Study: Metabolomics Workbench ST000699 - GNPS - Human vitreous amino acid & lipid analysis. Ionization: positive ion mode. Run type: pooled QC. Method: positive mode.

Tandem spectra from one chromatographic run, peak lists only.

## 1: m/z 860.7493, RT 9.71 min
large [over 50%]: 860.7369, 549.4868
medium [15 to 50%]: 843.7036
small [up to 15%]: 603.5356, 601.5184, 587.4644, 577.5129, 575.5001, 573.4872, 547.4694, 88.1129

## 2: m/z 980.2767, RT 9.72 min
large [over 50%]: 980.2748
small [up to 15%]: 977.1147, 963.2507, 503.1061, 429.0874, 415.0373, 369.1231, 359.0311, 355.0691, 341.0160, 299.0612, 295.1019, 281.0500, 221.0836, 207.0308

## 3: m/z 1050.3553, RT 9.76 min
large [over 50%]: 1050.3568
medium [15 to 50%]: 88.1133
small [up to 15%]: 184.0743

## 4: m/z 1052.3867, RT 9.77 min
large [over 50%]: 88.1128
small [up to 15%]: 992.5981, 267.0026

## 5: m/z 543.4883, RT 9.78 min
large [over 50%]: 543.4819
medium [15 to 50%]: 508.3452
small [up to 15%]: 541.7173, 413.2698, 205.1934, 185.1315, 175.1516, 135.1140, 81.0760, 67.0541

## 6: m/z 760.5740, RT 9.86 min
large [over 50%]: 760.5785
medium [15 to 50%]: 184.0731
small [up to 15%]: 431.0858, 326.9741, 282.0588, 261.1033, 186.0737, 125.0009

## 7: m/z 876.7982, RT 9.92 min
large [over 50%]: 876.7914
medium [15 to 50%]: 102.1289
small [up to 15%]: 874.6907, 873.9289, 859.7712, 859.7168, 859.6768, 620.4791, 603.5432, 601.5184, 598.4827, 577.5412, 577.4772, 575.4794, 521.4631, 184.0799, 100.1117

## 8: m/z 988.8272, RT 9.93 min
large [over 50%]: 988.8222
small [up to 15%]: 985.7438, 985.6552, 971.8109, 971.6591, 971.6317, 953.8580, 953.6178, 953.5943, 928.6688, 928.6451, 925.5530, 925.5368, 925.5231, 923.5920, 907.5192, 907.4917, 900.6498, 899.6747, 824.6859, 823.6791, 798.6746, 655.2547, 647.5013, 631.4749, 599.5184, 599.4915, 88.1130

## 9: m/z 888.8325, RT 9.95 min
large [over 50%]: 577.5184
medium [15 to 50%]: 871.7358, 601.5184, 575.5012, 88.1138
small [up to 15%]: 615.4982, 603.5336, 589.4822, 573.4861

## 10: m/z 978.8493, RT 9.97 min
large [over 50%]: 978.8442
medium [15 to 50%]: 102.1290
small [up to 15%]: 961.8462, 961.8090, 943.8013, 943.7757, 925.7907, 925.7606, 890.5650, 823.6613, 691.5046, 610.4526, 603.5660, 598.4867, 597.5013, 575.5246, 575.4806, 100.1199, 88.1142, 60.0842

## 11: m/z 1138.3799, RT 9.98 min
large [over 50%]: 1138.3966
medium [15 to 50%]: 102.1292

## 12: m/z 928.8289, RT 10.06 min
large [over 50%]: 928.8218
medium [15 to 50%]: 102.1286
small [up to 15%]: 911.7214, 910.8558, 893.8554, 893.6411, 865.5792, 863.6024, 849.5385, 835.5128, 831.5419, 817.5121, 603.5349, 593.2609, 88.1143, 74.0986

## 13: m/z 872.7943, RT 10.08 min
large [over 50%]: 855.7333, 599.4950, 598.4908, 577.5090, 576.5061, 575.4957, 574.4911
medium [15 to 50%]: 601.5095, 600.5068, 597.4864, 573.4840
small [up to 15%]: 869.9534, 854.7262, 837.7221, 603.5230, 602.5199, 579.5276, 572.4744, 571.4713, 338.2767, 337.2741, 314.2782, 313.2725, 264.2404, 263.2340, 262.2239, 261.2210, 243.2106

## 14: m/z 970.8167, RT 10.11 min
large [over 50%]: 649.5159, 625.5170
medium [15 to 50%]: 953.7591, 623.5011
small [up to 15%]: 697.5165, 673.5184, 671.4988, 651.5312, 647.5034, 339.2904, 313.2613, 311.2389, 269.2261, 203.1803

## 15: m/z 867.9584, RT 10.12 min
large [over 50%]: 88.1131
medium [15 to 50%]: 850.7318, 799.6803, 580.5197, 579.5298, 578.5352, 573.5184, 561.4871, 552.5138, 550.4777, 523.4781, 89.1171
small [up to 15%]: 864.9318, 850.7917, 849.7863, 808.7346, 608.5569, 587.4872, 580.5499, 579.4995, 577.5255, 573.4711, 559.4656, 550.5036, 549.4711, 537.4946, 535.4875, 521.4635

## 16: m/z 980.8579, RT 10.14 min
large [over 50%]: 980.8564
medium [15 to 50%]: 963.7239, 102.1286
small [up to 15%]: 963.7924, 927.8069, 920.6833, 794.7180, 655.4868, 600.5134, 599.4944, 521.4516, 291.2341

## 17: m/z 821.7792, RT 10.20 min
large [over 50%]: 576.5060, 548.4745, 547.4717, 524.4743
medium [15 to 50%]: 604.5369, 578.5205, 575.5023, 550.4896, 549.4871, 523.4710, 522.4590, 521.4559
small [up to 15%]: 819.0901, 804.7131, 603.5312, 577.5194, 552.5065, 551.5027, 520.4415, 519.4431, 263.2363

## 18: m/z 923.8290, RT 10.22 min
large [over 50%]: 906.7616, 626.5220, 602.5223, 601.5190
medium [15 to 50%]: 650.5218, 625.5185, 624.5064, 623.5026, 576.5067, 575.5032
small [up to 15%]: 920.8179, 888.7501, 652.5343, 649.5183, 604.5367, 603.5344, 600.5067, 599.5020, 340.2928, 339.2896, 338.2771, 337.2742, 314.2573, 313.2554, 288.2409, 287.2372, 269.2268, 203.1795

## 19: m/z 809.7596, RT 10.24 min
large [over 50%]: 564.5054, 550.4903, 536.4747, 510.4592
medium [15 to 50%]: 578.5266, 563.5013, 549.4891, 538.4899, 537.4831, 535.4702, 524.4749, 523.4655, 522.4636, 509.4571
small [up to 15%]: 792.7145, 758.6061, 606.5568, 592.5391, 577.5153, 566.5261, 552.5017, 551.4951, 521.4554, 508.4473, 507.4312, 239.2395, 225.2196

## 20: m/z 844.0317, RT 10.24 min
large [over 50%]: 826.7970, 546.5594, 544.5381
medium [15 to 50%]: 536.4834, 522.4518, 510.4633
small [up to 15%]: 564.5085, 252.2652

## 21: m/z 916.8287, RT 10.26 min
large [over 50%]: 916.8234
medium [15 to 50%]: 605.5487, 88.1135
small [up to 15%]: 913.8769, 899.7653, 898.8537, 617.5156, 615.5018, 603.5328, 601.5223, 59.0638

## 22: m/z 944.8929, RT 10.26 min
large [over 50%]: 88.1136
medium [15 to 50%]: 89.1167
small [up to 15%]: 941.7900, 927.7704, 885.7792, 878.7298, 671.4533, 625.5142, 623.4984, 603.5370, 601.5179, 600.5104, 575.4984, 116.1435, 102.1289

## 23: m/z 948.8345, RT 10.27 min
large [over 50%]: 931.7742, 651.5356, 649.5192, 601.5182
medium [15 to 50%]: 675.5358, 627.5298, 625.5200, 599.5008, 575.5023
small [up to 15%]: 945.7631, 913.7601, 677.5539, 653.5499, 629.5542, 623.5029, 603.5302, 573.4845, 339.2890, 337.2727, 313.2539

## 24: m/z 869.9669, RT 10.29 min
large [over 50%]: 782.5629
medium [15 to 50%]: 572.5754, 570.5504
small [up to 15%]: 852.7959, 811.6316, 782.6299, 599.4865, 596.4735, 576.5049, 572.6155, 572.5014, 552.5193, 184.0727, 102.1267, 89.1116, 88.1147

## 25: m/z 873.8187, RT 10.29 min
large [over 50%]: 856.7452, 600.5051, 599.5021, 578.5208, 576.5043, 575.5013, 574.4904
medium [15 to 50%]: 838.7362, 602.5208, 601.5192, 577.5177, 573.4871
small [up to 15%]: 870.9627, 855.7432, 604.5375, 550.4901, 340.2924, 339.2892, 337.2729, 314.2772, 313.2735, 264.2403, 263.2370, 262.2250, 261.2215, 245.2261, 243.2106, 239.2368

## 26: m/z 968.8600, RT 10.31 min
large [over 50%]: 968.8622
medium [15 to 50%]: 88.1137
small [up to 15%]: 965.7619, 575.5087

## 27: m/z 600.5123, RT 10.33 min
large [over 50%]: 600.5115
medium [15 to 50%]: 439.3781, 102.1292
small [up to 15%]: 411.3578, 411.3353, 383.3167, 355.2841, 327.2506, 239.2348, 109.1063, 95.0837

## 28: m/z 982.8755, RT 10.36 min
large [over 50%]: 982.8759
medium [15 to 50%]: 102.1287
small [up to 15%]: 965.7388, 965.6791, 823.7496, 601.5221, 60.0821

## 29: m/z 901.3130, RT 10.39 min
large [over 50%]: 601.5136, 579.5246, 578.5223
medium [15 to 50%]: 901.3146, 883.7606, 627.5237, 626.5237, 603.5295, 600.5065, 577.5181
small [up to 15%]: 882.8613, 625.5289, 612.8859, 605.5447, 604.5349, 602.5197, 599.5021, 597.8638, 596.8580, 576.5041, 340.2924, 339.2890, 314.2769, 313.2752, 288.2385, 287.2391, 269.2253, 203.1788

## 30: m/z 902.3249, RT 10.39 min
large [over 50%]: 902.3203, 602.5170, 597.8641, 580.5276, 579.5248, 578.5211
medium [15 to 50%]: 884.7650, 628.5302, 627.5255, 613.8907, 604.5303, 603.5302, 601.5157, 577.5126
small [up to 15%]: 900.7977, 885.7768, 884.7943, 626.5215, 614.8824, 605.5472, 600.5091, 598.8641, 596.8668, 596.8398, 289.2405, 288.2396, 270.2257, 265.2483

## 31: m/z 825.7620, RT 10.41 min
large [over 50%]: 825.7631
medium [15 to 50%]: 552.5001, 551.4954
small [up to 15%]: 808.7354, 608.5990, 608.5698, 607.5793, 607.5420, 580.5320, 579.5294, 578.5300, 578.5022, 577.5444, 577.5002, 554.5105, 553.5119, 550.4874, 549.4919, 526.4778, 525.4768, 524.4781, 523.4809, 523.4451, 496.4547, 496.4236, 314.2694, 213.2154, 212.2126

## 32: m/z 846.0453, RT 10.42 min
large [over 50%]: 828.8230, 758.5634
medium [15 to 50%]: 828.7126, 827.7216, 758.6082, 758.5383, 577.5189, 546.5684
small [up to 15%]: 828.8024, 828.7675, 595.6227, 566.5787, 548.5996, 252.2713, 184.0770

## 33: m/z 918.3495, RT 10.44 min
large [over 50%]: 918.3495, 613.8906
medium [15 to 50%]: 614.8994, 612.8857
small [up to 15%]: 915.3898, 615.8942, 611.9113

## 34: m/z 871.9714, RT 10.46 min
large [over 50%]: 572.5878, 369.3509
medium [15 to 50%]: 854.8359, 854.7438, 784.6172, 784.5847, 600.6320, 576.4909, 574.5846, 574.4908, 573.4799, 250.2500
small [up to 15%]: 854.8046, 829.0163, 598.6103, 598.5723, 597.4885, 287.2714, 273.2520, 263.2549, 147.1182

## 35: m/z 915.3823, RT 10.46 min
large [over 50%]: 612.8849, 611.8793, 610.8723
medium [15 to 50%]: 613.8911
small [up to 15%]: 912.3883, 614.8924, 609.8674

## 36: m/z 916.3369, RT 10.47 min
large [over 50%]: 916.3361, 612.8847, 611.8779
medium [15 to 50%]: 613.8910
small [up to 15%]: 913.3927, 614.8946, 610.8726, 609.8893

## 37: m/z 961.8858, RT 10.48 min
large [over 50%]: 961.8864, 879.7391
medium [15 to 50%]: 102.1286
small [up to 15%]: 944.8126, 603.5309, 116.1440, 103.1323

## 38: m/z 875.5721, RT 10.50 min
large [over 50%]: 602.5220, 601.5186, 578.5219, 577.5184, 576.5066, 575.5026
medium [15 to 50%]: 858.7603
small [up to 15%]: 872.9705, 857.7565, 840.7526, 604.5358, 603.5338, 580.5359, 579.5358, 574.4902, 573.4853, 552.5035, 339.2893, 313.2739, 265.2523, 263.2363

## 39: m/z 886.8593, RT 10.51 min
large [over 50%]: 868.8488, 601.5168, 589.5179, 587.5015, 565.5150
medium [15 to 50%]: 869.7589, 630.6205, 613.5151, 604.6008, 599.4991
small [up to 15%]: 881.7484, 851.7493, 632.6340, 627.5351, 612.6095, 602.5853, 591.5316, 585.4833, 577.5180, 573.4846, 563.4957, 546.5154, 327.2891, 287.2380, 269.2262, 264.2690, 262.2531, 203.1764

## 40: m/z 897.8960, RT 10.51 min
large [over 50%]: 880.8190, 601.5197, 600.6107, 600.5130, 600.4983, 598.5964, 598.4835, 587.5063, 578.5235
medium [15 to 50%]: 880.7289, 880.7080, 810.6428, 810.6140, 618.6223, 616.6328, 612.6534, 599.4933, 589.5333, 576.4868, 252.2676
small [up to 15%]: 575.5028, 288.2420, 266.2918, 264.2758

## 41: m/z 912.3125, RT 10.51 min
large [over 50%]: 912.3123
medium [15 to 50%]: 610.8708, 609.8663, 608.8607, 607.8510
small [up to 15%]: 900.7880, 894.8621, 883.7865, 627.5314, 625.5196, 614.6186, 613.8870, 612.8883, 611.8795, 609.9421, 606.9003, 606.8497, 605.5474, 603.5309, 601.5166, 599.5046, 591.5350, 591.5230, 577.5201, 575.5087, 339.2889, 265.2543, 263.2396

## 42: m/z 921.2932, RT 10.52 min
large [over 50%]: 921.2983
medium [15 to 50%]: 616.9009, 615.8967
small [up to 15%]: 918.4349, 918.3177, 902.8743, 617.8990, 614.8959, 613.8843, 612.8870, 607.8426, 102.1296, 88.1123

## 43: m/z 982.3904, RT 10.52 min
large [over 50%]: 982.3890
medium [15 to 50%]: 88.1141
small [up to 15%]: 964.7205, 614.6218, 603.5426, 602.5074, 601.5100, 430.1001, 369.3479

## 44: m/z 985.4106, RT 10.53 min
large [over 50%]: 985.4072
medium [15 to 50%]: 102.1283, 88.1132
small [up to 15%]: 590.5172, 60.0811

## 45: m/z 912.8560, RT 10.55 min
large [over 50%]: 894.8603, 632.6305, 591.5326
medium [15 to 50%]: 895.7731, 630.6172, 625.5146, 614.6213, 613.5163, 264.2668
small [up to 15%]: 905.7538, 830.7333, 639.5266, 628.5975, 627.5298, 617.5495, 615.5396, 612.6091, 611.4996, 603.5341, 601.5225, 599.4991, 589.5154, 565.5148, 339.2873, 327.2904, 287.2353, 269.2284, 203.1784

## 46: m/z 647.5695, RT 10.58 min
large [over 50%]: 647.5735
medium [15 to 50%]: 369.3490, 367.3407
small [up to 15%]: 645.5661, 371.3064, 359.3070, 263.2508, 255.2103, 227.1867, 205.1930, 203.1753, 157.1035, 145.0988, 133.1010, 121.1047, 81.0727

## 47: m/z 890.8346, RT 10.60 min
large [over 50%]: 603.5235, 602.5181, 593.5448, 592.5366, 591.5245, 590.5210
medium [15 to 50%]: 873.7808, 872.8746, 617.5438, 605.5391, 601.5157, 589.5150, 577.5184, 575.5085
small [up to 15%]: 887.9312, 855.7891, 619.5590, 616.6317, 616.5415, 615.5363, 604.5328, 588.5246, 579.5211, 576.5074, 566.5311, 265.2640, 264.2637, 263.2420

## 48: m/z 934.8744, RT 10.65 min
large [over 50%]: 934.8747
medium [15 to 50%]: 102.1286
small [up to 15%]: 88.1126, 74.0973, 60.0823

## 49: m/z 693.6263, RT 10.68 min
large [over 50%]: 693.6296, 371.3599, 370.3551
medium [15 to 50%]: 372.3628, 369.3512
small [up to 15%]: 676.6216, 372.0849, 371.3934, 259.2382, 219.2056, 216.1834, 166.1674, 162.1358, 161.1345, 149.1278, 148.1204, 147.1174

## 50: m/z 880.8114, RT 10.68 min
large [over 50%]: 880.8177
medium [15 to 50%]: 580.5294
small [up to 15%]: 878.0139, 863.7702, 608.5487, 607.5482, 606.5505, 605.5449, 604.5427, 583.5480, 582.5436, 581.5293, 580.6041, 579.5239, 578.5202, 577.5127

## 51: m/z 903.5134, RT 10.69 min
large [over 50%]: 604.5403, 603.5365
medium [15 to 50%]: 606.5555, 605.5517, 602.5240, 601.5200
small [up to 15%]: 886.7947, 885.7936, 630.5536, 629.5503, 578.5242, 577.5205, 265.2541
